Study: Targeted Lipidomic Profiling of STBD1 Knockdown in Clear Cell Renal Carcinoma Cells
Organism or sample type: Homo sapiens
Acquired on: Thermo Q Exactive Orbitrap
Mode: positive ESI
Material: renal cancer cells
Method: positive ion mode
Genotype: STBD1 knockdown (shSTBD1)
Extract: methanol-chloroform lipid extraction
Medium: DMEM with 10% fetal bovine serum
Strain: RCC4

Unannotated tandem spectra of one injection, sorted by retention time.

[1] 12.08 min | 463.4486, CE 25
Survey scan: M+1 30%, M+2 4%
463.4485   100%
97.4818   3%
407.3861   1%
117.1365   1%

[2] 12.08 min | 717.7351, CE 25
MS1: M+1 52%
125.1076   100%
593.6346   94%
717.7341   17%
674.6926   7%
522.6000   6%
84.0814   5%
196.1451   4%

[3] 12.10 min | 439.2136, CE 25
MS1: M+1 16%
102.1283   100%
88.1127   40%
97.4837   35%
76.2524   10%
112.6319   9%
97.1856   7%
89.7700   7%

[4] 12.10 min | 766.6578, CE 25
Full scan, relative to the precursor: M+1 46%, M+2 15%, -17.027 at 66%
264.2687   100%
102.1282   32%
236.2371   19%
580.4274   14%
766.6568   12%
282.2789   8%
604.5991   6%
103.1312   5%
120.9659   5%
184.0744   5%
252.2688   5%
586.5899   5%
264.2971   5%
723.5267   5%
552.9356   4%
652.5638   3%

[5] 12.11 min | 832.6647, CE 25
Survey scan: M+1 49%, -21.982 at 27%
832.6636   100%
184.0737   1%
208.1613   1%

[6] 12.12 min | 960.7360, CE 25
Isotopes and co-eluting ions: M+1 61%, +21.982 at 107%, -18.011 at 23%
264.2684   100%
618.6193   32%
250.2533   23%
600.6041   9%
252.2673   6%
282.2791   6%
684.9787   4%
620.2305   4%
555.0464   4%
844.5773   4%
160.0769   4%
683.2177   3%
425.0808   3%
278.2859   3%
127.0014   3%
635.5745   3%

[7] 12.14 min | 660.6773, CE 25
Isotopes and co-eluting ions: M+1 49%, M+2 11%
660.6775   100%
139.0868   18%
522.5978   9%
534.5978   5%
591.6136   2%
165.1729   1%
111.0923   1%
296.3316   1%
520.5840   1%
522.6709   1%

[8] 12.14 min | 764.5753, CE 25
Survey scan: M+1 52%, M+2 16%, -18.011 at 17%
102.1283   100%
184.0735   5%

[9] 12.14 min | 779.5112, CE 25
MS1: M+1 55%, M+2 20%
779.5098   100%
768.5784   2%
434.8353   2%
178.1951   2%
348.9833   2%

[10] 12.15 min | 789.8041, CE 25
184.0735   100%
789.8032   13%
86.0971   4%

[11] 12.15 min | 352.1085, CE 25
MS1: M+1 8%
102.1282   100%
226.0748   6%
235.7761   6%
183.1274   5%

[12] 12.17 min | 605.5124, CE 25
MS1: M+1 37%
605.5107   100%
85.1020   8%
109.1017   5%
454.2832   4%
504.9078   4%
97.1014   4%
202.0653   4%

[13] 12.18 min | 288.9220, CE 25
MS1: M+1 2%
90.9772   100%
220.9347   39%
168.8920   4%

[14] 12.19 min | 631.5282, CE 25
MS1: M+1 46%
631.5274   100%
262.2541   8%
263.2568   7%
515.7369   2%
264.2673   2%
194.9669   2%
603.5193   2%
285.8881   2%
428.8287   2%
96.1202   2%
171.0195   2%

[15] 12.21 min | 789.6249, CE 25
184.0735   100%
185.0770   5%
86.0971   4%

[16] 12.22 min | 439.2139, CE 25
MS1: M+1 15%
102.1282   100%
88.1128   39%
97.4793   20%
97.4861   13%
350.0048   7%
230.6231   7%
352.4592   6%
144.7129   6%
118.3193   6%

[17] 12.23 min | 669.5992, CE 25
650.3326   100%
655.3441   91%
385.3868   83%
534.6398   82%
358.1872   79%
579.7191   78%
220.1513   71%

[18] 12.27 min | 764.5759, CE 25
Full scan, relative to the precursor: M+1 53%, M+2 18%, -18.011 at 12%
102.1283   100%
184.0736   5%

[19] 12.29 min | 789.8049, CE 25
184.0735   100%
789.8033   35%
185.0769   6%
207.1607   5%
86.0973   5%
565.6405   4%
715.7212   3%

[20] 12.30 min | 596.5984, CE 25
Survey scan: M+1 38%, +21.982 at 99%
578.5878   100%
284.2951   33%
596.6001   21%
312.3257   21%
266.2851   17%
302.3049   9%
560.5760   5%
95.0863   3%

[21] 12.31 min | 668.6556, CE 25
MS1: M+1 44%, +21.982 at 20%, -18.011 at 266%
668.6507   100%
384.3839   37%
311.2943   32%
647.5212   2%
240.0661   2%
192.2046   2%

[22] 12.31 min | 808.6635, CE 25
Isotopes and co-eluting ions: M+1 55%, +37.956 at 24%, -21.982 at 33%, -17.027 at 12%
808.6643   100%
184.0737   2%
202.1705   2%
146.9824   1%

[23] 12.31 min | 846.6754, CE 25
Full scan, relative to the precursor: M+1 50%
184.0735   100%
846.6808   24%
661.6121   12%
86.0971   5%

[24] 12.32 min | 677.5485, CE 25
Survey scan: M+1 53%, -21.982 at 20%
677.5489   100%
544.8994   2%
410.1034   2%
361.7114   2%
563.1539   2%
254.1591   2%
243.8800   2%
212.2417   2%
234.9238   2%

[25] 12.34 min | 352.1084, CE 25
102.1283   100%
132.0760   7%
111.1018   6%
166.9531   6%

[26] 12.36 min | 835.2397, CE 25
356.0707   100%
357.0683   89%
355.0699   84%
239.0950   73%
299.0617   68%
300.0627   55%
301.0600   46%
91.0579   46%
167.0557   45%
358.0688   45%
240.0953   36%
359.0286   28%
285.0091   27%
225.0434   27%
241.0925   23%
361.0263   23%
360.0282   16%
417.0355   16%
149.0450   16%
302.0602   15%
287.0073   15%
286.0115   15%
221.0854   14%
416.0396   14%
226.0447   13%
362.0267   12%
168.0562   12%
227.0413   11%

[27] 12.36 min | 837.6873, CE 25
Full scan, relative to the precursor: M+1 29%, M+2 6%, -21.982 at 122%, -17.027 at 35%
837.6885   100%
778.6113   19%
654.6162   18%
357.0659   10%
86.0972   9%
184.0742   8%
146.9821   7%
358.0707   6%
93.0769   6%
91.0582   5%
299.0625   5%
301.0623   5%
359.0685   4%
356.0700   4%
239.0963   4%
302.0599   4%
300.0624   3%
355.0717   3%
362.0273   3%
241.0932   3%
227.0409   2%
361.0309   2%
242.0952   2%
240.0983   2%
187.8493   2%
543.5373   2%
363.0245   2%
362.9810   2%

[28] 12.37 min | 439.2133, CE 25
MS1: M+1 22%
102.1283   100%
88.1128   39%
79.9025   6%
300.8022   6%

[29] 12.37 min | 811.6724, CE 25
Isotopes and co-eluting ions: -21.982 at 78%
811.6710   100%
146.9819   5%
628.6008   5%
184.0735   4%
752.5909   4%
86.0971   2%
631.7844   1%
490.9160   1%
430.7633   1%

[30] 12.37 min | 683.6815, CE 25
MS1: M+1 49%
683.6815   100%
162.0914   55%
522.5992   20%
359.0291   7%
75.9644   6%
292.9684   5%
403.9012   4%
88.0370   4%
388.6960   4%
222.0910   4%

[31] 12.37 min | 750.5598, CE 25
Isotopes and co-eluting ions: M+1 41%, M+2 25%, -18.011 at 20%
88.1127   100%
184.0739   16%
185.0766   7%
567.4044   5%
460.4150   4%
95.0865   4%

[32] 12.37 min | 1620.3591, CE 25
834.6812   100%
809.6664   77%
835.6746   67%
808.6618   67%
580.4114   32%
580.4926   22%
97.4802   16%
1548.7855   16%
1310.0476   15%
78.8595   15%
1263.7115   15%
87.9415   13%
92.2571   13%
105.5822   13%
386.5745   12%
111.7434   12%
147.1442   12%
127.5381   12%

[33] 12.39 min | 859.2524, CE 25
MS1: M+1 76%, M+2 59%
184.0735   100%
795.3387   89%
563.5934   77%
314.0587   72%
110.0627   71%
99.0604   65%

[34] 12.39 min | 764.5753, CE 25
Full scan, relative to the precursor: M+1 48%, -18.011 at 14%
102.1283   100%

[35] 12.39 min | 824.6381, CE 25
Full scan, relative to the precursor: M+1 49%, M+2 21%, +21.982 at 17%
824.6394   100%
184.0742   10%
765.5887   9%
264.2705   8%
641.6017   8%
86.0971   5%
146.9825   5%
505.9958   2%
549.2447   2%
353.9271   2%
284.1764   2%

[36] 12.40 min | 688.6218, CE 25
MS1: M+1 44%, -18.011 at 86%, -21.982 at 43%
688.6215   100%
580.4830   4%
580.4044   4%
337.3561   2%

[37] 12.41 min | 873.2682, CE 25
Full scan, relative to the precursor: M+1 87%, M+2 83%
688.6272   100%
813.6705   45%
548.9527   43%
82.0169   37%
86.0690   37%
83.0271   35%

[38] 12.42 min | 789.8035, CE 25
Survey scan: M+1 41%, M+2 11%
184.0734   100%
789.8035   73%
565.6415   11%
207.1604   10%
185.0768   9%
225.1713   6%
715.7250   6%
208.1455   5%
123.0923   4%
86.0971   4%
609.6315   3%

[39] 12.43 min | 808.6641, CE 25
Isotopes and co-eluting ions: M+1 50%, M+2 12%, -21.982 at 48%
808.6640   100%
184.0734   3%
202.1704   2%
202.1504   1%
265.2726   1%
264.2698   1%

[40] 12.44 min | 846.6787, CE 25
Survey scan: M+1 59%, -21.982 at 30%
846.6796   100%
184.0735   33%
94.0759   6%
661.6130   3%
94.0692   2%
86.0972   2%

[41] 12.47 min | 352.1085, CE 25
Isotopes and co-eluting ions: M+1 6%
102.1283   100%
97.4837   12%
198.0500   3%

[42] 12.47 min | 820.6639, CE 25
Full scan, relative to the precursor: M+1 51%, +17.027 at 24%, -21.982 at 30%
820.6638   100%
184.0735   6%
331.9401   1%
775.3723   1%
269.7266   1%
229.8003   1%
86.0968   1%

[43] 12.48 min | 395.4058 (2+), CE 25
395.4045   100%
386.8923   90%
387.3935   25%
97.4799   19%
337.8527   10%
732.7427   10%
92.2236   7%
747.1671   6%
97.1302   6%

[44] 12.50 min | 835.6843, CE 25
835.6835   100%
356.0708   12%
355.0702   11%
239.0955   10%
357.0679   10%
299.0611   9%
300.0626   8%
301.0603   8%
358.0696   7%
91.0581   6%
652.6030   6%
184.0743   5%
167.0562   5%
286.0113   5%
240.0970   4%
776.5938   4%
285.0102   4%
360.0298   4%
361.0271   4%
241.0928   3%
748.4941   2%
225.0440   2%
417.0386   2%
344.9785   2%
149.0449   2%
221.0863   2%
374.0832   2%
195.0897   2%

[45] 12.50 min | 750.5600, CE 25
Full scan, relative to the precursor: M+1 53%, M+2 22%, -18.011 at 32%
88.1128   100%
184.0735   16%
185.0775   6%
508.1724   4%
125.1074   4%
474.7168   4%
259.2136   4%

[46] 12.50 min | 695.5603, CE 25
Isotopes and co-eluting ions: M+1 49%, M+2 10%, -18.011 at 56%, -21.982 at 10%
695.5580   100%
182.1803   5%
122.9189   5%
86.9895   5%

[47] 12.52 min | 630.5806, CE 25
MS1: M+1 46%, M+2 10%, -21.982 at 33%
630.5795   100%
404.0229   2%
250.8185   2%
307.8401   2%
102.9933   1%

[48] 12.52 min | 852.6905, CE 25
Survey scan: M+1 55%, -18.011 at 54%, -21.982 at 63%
852.6900   100%
184.0733   10%
711.6299   1%
213.1756   1%
268.2104   1%
213.1587   1%
543.3984   1%

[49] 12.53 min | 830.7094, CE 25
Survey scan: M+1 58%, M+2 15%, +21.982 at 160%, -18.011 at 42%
650.6443   100%
184.0735   72%
668.6542   32%
282.2791   31%
300.2906   25%
264.2687   22%
318.2997   13%
632.6328   13%
368.3871   10%
265.2517   7%
86.0971   4%
688.9297   3%
757.2413   3%
185.0761   3%
191.0755   3%

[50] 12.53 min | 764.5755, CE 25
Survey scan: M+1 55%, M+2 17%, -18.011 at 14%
102.1282   100%

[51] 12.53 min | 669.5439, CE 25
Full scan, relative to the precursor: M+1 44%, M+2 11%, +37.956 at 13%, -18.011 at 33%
669.5429   100%
651.6504   32%
282.2792   10%
283.2828   8%
300.2911   7%
265.2707   6%
264.2675   6%
301.2930   5%
266.2572   4%
323.0739   4%
241.9059   3%
174.0768   3%
